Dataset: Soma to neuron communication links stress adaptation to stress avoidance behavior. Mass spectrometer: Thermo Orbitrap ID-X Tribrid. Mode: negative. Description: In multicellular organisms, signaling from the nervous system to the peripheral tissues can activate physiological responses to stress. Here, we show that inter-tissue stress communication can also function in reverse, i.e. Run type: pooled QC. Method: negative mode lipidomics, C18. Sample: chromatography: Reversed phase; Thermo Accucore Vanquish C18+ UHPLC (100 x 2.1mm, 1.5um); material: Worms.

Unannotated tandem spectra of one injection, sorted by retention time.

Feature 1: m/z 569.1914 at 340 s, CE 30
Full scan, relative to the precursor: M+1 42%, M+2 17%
large (15-100%): 283.2648 / 284.2677 / 425.0771 / 450.3030 / 493.1378 / 509.1689 | small (0-15%): 346.8051 / 461.1769

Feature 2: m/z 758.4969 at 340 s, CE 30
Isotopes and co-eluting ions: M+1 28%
large (15-100%): 129.0837 / 155.1086 / 157.1770 / 171.1023 / 249.1871 / 269.2501 / 275.2015 / 291.1975 / 293.2108 / 301.2157 / 309.2082 / 575.2753 / 758.5035

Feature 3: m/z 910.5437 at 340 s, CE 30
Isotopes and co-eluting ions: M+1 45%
large (15-100%): 120.1005 / 156.1283 / 219.2091 / 910.5387

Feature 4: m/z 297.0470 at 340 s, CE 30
large (15-100%): 296.2683 / 297.2442 / 297.2804 | small (0-15%): 297.1752

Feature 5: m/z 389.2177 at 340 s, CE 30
large (15-100%): 59.0138 | small (0-15%): 87.0088 / 276.3470 / 389.2209

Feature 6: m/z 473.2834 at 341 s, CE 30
large (15-100%): 59.0138 / 473.2811 | small (0-15%): 87.0088 / 97.0654 / 206.8452

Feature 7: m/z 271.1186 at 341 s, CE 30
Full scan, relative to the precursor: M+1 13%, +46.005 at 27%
large (15-100%): 59.0139 / 72.0341 / 87.0086 / 113.8377 / 171.9717 / 183.1030 / 271.1220

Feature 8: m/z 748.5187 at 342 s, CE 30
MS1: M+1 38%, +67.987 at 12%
large (15-100%): 748.5194 | small (0-15%): 83.1699 / 88.4801 / 95.2194 / 745.0818

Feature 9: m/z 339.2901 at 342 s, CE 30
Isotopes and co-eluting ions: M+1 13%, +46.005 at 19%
large (15-100%): 339.2928 | small (0-15%): 69.7835 / 150.2311 / 295.2255

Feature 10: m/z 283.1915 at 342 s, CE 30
large (15-100%): 283.2643 | small (0-15%): 283.1992 / 283.3467

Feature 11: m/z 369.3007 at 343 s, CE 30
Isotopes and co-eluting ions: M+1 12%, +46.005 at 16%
large (15-100%): 59.0139 / 83.0505 / 99.0085 / 109.9017 / 369.2986

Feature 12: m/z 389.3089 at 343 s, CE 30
large (15-100%): 59.0138 | small (0-15%): 50.9768 / 73.4164 / 75.3411 / 87.0091 / 102.7586

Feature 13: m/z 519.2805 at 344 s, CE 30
large (15-100%): 59.0140 / 87.0091 / 127.4086 / 127.4382 / 174.3653 / 470.1645

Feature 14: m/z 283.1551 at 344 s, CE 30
large (15-100%): 283.2643 | small (0-15%): 283.1842 / 283.1991 / 283.3463

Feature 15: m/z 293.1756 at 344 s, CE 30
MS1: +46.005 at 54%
large (15-100%): 94.2728 / 142.9539 / 161.6726 / 193.1598 / 293.1793

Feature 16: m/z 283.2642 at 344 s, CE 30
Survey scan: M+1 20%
large (15-100%): 283.2643 | small (0-15%): 283.1983 / 283.3466

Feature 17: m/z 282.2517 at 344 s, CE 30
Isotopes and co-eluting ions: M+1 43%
large (15-100%): 282.2512 | small (0-15%): 59.0135 / 68.0203 / 95.9384 / 97.0666 / 188.9647 / 188.9881

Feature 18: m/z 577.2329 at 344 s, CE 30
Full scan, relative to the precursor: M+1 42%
large (15-100%): 493.1415 / 561.2057 / 577.2340 | small (0-15%): 405.8519 / 562.2047

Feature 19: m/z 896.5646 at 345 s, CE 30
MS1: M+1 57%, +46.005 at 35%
large (15-100%): 123.0462 / 281.2481 / 312.9235 / 315.1970

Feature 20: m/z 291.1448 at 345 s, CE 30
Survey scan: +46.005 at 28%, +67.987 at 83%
large (15-100%): 59.0140 / 61.9884 / 145.9308 / 291.1468

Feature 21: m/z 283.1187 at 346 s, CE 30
large (15-100%): 283.2643 | small (0-15%): 282.2528 / 283.3468

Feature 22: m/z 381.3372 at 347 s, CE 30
large (15-100%): 120.9870 / 136.9027 / 217.0030 / 283.2641 / 381.3425

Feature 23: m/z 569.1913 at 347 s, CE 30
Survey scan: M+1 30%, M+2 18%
large (15-100%): 73.0303 / 89.0442 / 295.2690 / 332.1118 / 346.2104 / 493.1389 / 509.1733

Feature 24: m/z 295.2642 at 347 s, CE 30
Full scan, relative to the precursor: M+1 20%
large (15-100%): 295.2643 | small (0-15%): 295.1764 / 295.3342 / 295.3516

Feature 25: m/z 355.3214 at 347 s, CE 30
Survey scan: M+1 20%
large (15-100%): 295.2656 / 355.3239 | small (0-15%): 59.0138 / 102.1014 / 309.3182

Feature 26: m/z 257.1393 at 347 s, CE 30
large (15-100%): 59.0139 / 87.0088 / 128.0406 / 137.0614 / 139.8249 / 153.0924 / 170.2185 / 174.8138 / 195.1009 / 197.0815 / 257.1411

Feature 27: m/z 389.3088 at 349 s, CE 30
large (15-100%): 59.0138 | small (0-15%): 66.9500 / 87.0088 / 234.3376

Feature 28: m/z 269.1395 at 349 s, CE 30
large (15-100%): 59.0138 / 72.9932 / 143.0704

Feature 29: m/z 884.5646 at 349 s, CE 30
large (15-100%): 116.0583 / 150.9662 / 168.0430 / 264.9308 / 267.2338 / 269.2491 / 315.2020 / 317.2136 / 810.5178

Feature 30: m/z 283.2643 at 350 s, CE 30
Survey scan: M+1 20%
large (15-100%): 283.2643 | small (0-15%): 283.1985 / 283.3467
